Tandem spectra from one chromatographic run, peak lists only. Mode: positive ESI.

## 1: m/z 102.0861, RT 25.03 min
Major (> 20 %) | 58.065	59.073	102.086
Moderate (5–20 %) | 60.081	74.097	87.066
Minor (≤ 5 %) | 72.045	72.081	74.060

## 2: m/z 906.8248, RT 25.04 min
Major (> 20 %) | 90.974	158.964	226.951	362.926	430.914
Moderate (5–20 %) | 294.939
Minor (≤ 5 %) | 91.055

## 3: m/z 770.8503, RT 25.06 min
Major (> 20 %) | 90.974	158.964	226.951
Moderate (5–20 %) | 294.939	362.926
Minor (≤ 5 %) | 430.914

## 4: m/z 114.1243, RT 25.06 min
Major (> 20 %) | 58.065	69.070	79.054	96.077	114.124
Moderate (5–20 %) | 55.055	67.054	68.050	70.065	71.086	72.081	73.047	86.095	91.055	97.061
Minor (≤ 5 %) | 69.045	83.085

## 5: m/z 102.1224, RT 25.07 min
Major (> 20 %) | 58.065	59.073	74.097	102.122
Moderate (5–20 %) | 60.081	87.066
Minor (≤ 5 %) | 57.070	72.045	72.081	74.060

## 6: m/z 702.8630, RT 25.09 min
Major (> 20 %) | 90.974	158.964	226.951
Moderate (5–20 %) | 362.926
Minor (≤ 5 %) | 294.939

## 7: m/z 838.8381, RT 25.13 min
Major (> 20 %) | 90.974	158.964	226.951	362.926
Moderate (5–20 %) | 294.939	430.914

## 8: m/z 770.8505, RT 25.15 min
Major (> 20 %) | 90.974	158.964	226.951
Moderate (5–20 %) | 294.939	362.926
Minor (≤ 5 %) | 430.914

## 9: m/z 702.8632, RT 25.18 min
Major (> 20 %) | 90.974	158.964	226.951
Moderate (5–20 %) | 362.926
Minor (≤ 5 %) | 294.939

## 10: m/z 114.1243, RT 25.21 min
Major (> 20 %) | 58.065	69.070	79.054	96.077	97.060	114.124
Moderate (5–20 %) | 55.018	55.055	67.054	68.050	71.086	72.081	86.095	91.055
Minor (≤ 5 %) | 73.047

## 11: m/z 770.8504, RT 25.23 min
Major (> 20 %) | 90.974	158.964	226.951
Moderate (5–20 %) | 294.939	362.926

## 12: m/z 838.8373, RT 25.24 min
Major (> 20 %) | 90.974	158.964	226.951	362.926
Moderate (5–20 %) | 294.939	430.914

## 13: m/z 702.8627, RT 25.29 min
Major (> 20 %) | 90.974	158.964	226.951
Moderate (5–20 %) | 362.926
Minor (≤ 5 %) | 294.939

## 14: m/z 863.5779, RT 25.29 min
Major (> 20 %) | 409.198	695.428	845.568	863.577
Moderate (5–20 %) | 200.237	257.078	447.323	575.334	669.412	681.448	763.490	789.578	831.553
Minor (≤ 5 %) | 81.069	90.974	95.082	173.094	218.055	272.102	383.183	491.241	491.276	503.385	507.272	545.323	557.323	561.355	613.386	625.387	643.397	655.541	657.414	737.475	777.505	805.536	833.603

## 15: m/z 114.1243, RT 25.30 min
Major (> 20 %) | 58.065	69.070	79.054	96.077	97.060	114.124
Moderate (5–20 %) | 55.055	67.054	68.050	70.065	71.049	71.086	72.081	73.047	84.080	86.095	91.055

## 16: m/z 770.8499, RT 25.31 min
Major (> 20 %) | 90.974	158.964	226.951
Moderate (5–20 %) | 294.939	362.926
Minor (≤ 5 %) | 499.373

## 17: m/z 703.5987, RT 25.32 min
Major (> 20 %) | 90.974	226.951	703.598
Moderate (5–20 %) | 158.964	227.955	273.180	499.373
Minor (≤ 5 %) | 81.069	91.977	95.082	159.967	294.939	362.926	363.929	421.308

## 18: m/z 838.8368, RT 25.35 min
Major (> 20 %) | 90.974	158.964	226.951	362.926	499.373
Moderate (5–20 %) | 273.180	294.939	430.914
Minor (≤ 5 %) | 567.360

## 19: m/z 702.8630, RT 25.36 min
Major (> 20 %) | 90.974	158.964	226.951
Moderate (5–20 %) | 273.180	362.926	499.373
Minor (≤ 5 %) | 294.939

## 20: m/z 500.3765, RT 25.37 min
Major (> 20 %) | 90.974	273.180	274.183	500.377
Moderate (5–20 %) | 158.964	226.951	227.955	271.164	272.168	314.206	315.210
Minor (≤ 5 %) | 91.977

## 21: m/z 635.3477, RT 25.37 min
Major (> 20 %) | 90.974	226.951	273.180	499.373
Moderate (5–20 %) | 158.964	250.253	251.256	271.164	314.207
Minor (≤ 5 %) | 227.955

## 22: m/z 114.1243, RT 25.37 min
Major (> 20 %) | 58.065	69.070	79.054	96.077	97.061	114.124
Moderate (5–20 %) | 55.055	67.054	68.050	70.065	71.086	72.081	73.047	86.095
Minor (≤ 5 %) | 55.018	71.049	81.057	91.055

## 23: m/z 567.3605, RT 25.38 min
Major (> 20 %) | 90.974	158.964	226.951	273.180	499.373
Minor (≤ 5 %) | 271.164	314.206

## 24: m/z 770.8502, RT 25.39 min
Major (> 20 %) | 90.974	158.964	226.951	499.373
Moderate (5–20 %) | 273.180	294.939	362.926

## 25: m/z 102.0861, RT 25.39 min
Major (> 20 %) | 58.065	59.073	102.086
Moderate (5–20 %) | 60.081	74.097	87.066
Minor (≤ 5 %) | 56.050	72.045	72.081	74.060

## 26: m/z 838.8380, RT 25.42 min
Major (> 20 %) | 90.974	158.964	226.951	362.926	499.373
Moderate (5–20 %) | 273.180	294.939	430.914
Minor (≤ 5 %) | 567.361

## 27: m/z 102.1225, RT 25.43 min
Major (> 20 %) | 58.065	59.073	102.123
Moderate (5–20 %) | 60.081	74.097	87.066
Minor (≤ 5 %) | 72.081	74.060

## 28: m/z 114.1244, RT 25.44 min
Major (> 20 %) | 58.065	69.070	79.054	96.077	97.061	114.124
Moderate (5–20 %) | 55.018	55.055	67.054	68.050	70.065	71.049	71.086	72.081	73.047	86.095
Minor (≤ 5 %) | 84.080	91.055

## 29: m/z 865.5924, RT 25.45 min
Major (> 20 %) | 847.583	865.593
Moderate (5–20 %) | 341.136	477.261	493.256	749.511	833.567
Minor (≤ 5 %) | 67.054	69.070	81.069	90.974	93.066	95.082	218.055	257.078	272.102	339.157	357.167	407.219	409.199	410.203	423.214	425.230	451.245	467.241	493.293	517.292	561.319	561.354	575.334	629.379	629.415	643.396	697.435	723.495	807.552

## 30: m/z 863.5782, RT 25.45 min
Major (> 20 %) | 409.198	627.365	831.552	845.568	863.578
Moderate (5–20 %) | 200.237	243.136	257.078	477.261	507.272	515.386	601.350	695.428	789.578	805.537
Minor (≤ 5 %) | 67.054	81.069	95.082	173.094	218.055	271.094	272.102	311.198	339.156	341.136	379.261	489.262	491.277	557.325	559.339	571.339	575.335	655.540	669.413	709.443	763.489

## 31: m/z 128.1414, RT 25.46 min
Major (> 20 %) | 55.055	83.085	128.141
Moderate (5–20 %) | 58.065	86.095
Minor (≤ 5 %) | 56.050	59.069	68.923	70.065	72.081	82.064	85.898	86.059	100.071

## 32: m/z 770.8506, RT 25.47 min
Major (> 20 %) | 90.974	158.964	226.951
Moderate (5–20 %) | 294.939	362.926	499.373

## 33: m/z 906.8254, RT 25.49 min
Major (> 20 %) | 90.974	158.964	226.951	362.926	430.914
Moderate (5–20 %) | 294.939	499.373
Minor (≤ 5 %) | 91.055

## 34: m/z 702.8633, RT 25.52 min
Major (> 20 %) | 90.974	158.964	226.951
Moderate (5–20 %) | 362.926
Minor (≤ 5 %) | 294.939

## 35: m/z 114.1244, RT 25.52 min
Major (> 20 %) | 58.065	69.070	79.054	96.077	114.124
Moderate (5–20 %) | 55.055	67.054	68.050	71.086	72.081	73.047	86.095	97.061
Minor (≤ 5 %) | 70.065	71.049	84.080	91.055

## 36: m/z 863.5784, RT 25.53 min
Major (> 20 %) | 845.568	863.577
Moderate (5–20 %) | 200.237	341.136	477.261	507.271	515.386	627.365	763.490	789.579	831.552
Minor (≤ 5 %) | 67.054	81.069	95.082	173.094	218.055	243.135	257.078	271.094	272.102	409.199	421.199	489.261	491.277	557.323	559.338	575.335	601.350	643.395	655.539	657.410	695.429	709.443	711.457	737.475	805.536

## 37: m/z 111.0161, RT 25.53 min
Major (> 20 %) | 70.065	88.002	97.005
Moderate (5–20 %) | 64.962	83.060	100.010	111.016
Minor (≤ 5 %) | 55.055	67.054	78.999

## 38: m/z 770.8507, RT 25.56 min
Major (> 20 %) | 90.974	158.964	226.951	362.926
Moderate (5–20 %) | 294.939
Minor (≤ 5 %) | 430.914

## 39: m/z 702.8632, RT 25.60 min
Major (> 20 %) | 90.974	158.964	226.951
Moderate (5–20 %) | 362.926
Minor (≤ 5 %) | 294.939

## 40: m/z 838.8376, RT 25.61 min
Major (> 20 %) | 90.974	158.964	226.951	362.926
Moderate (5–20 %) | 294.939	430.914

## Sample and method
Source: Caenorhabditis elegans
MS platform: Q Exactive HF
Run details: material: worm body (endo-metabolome); method: positive ion mode; genotype: cest-33 mutant
Dataset: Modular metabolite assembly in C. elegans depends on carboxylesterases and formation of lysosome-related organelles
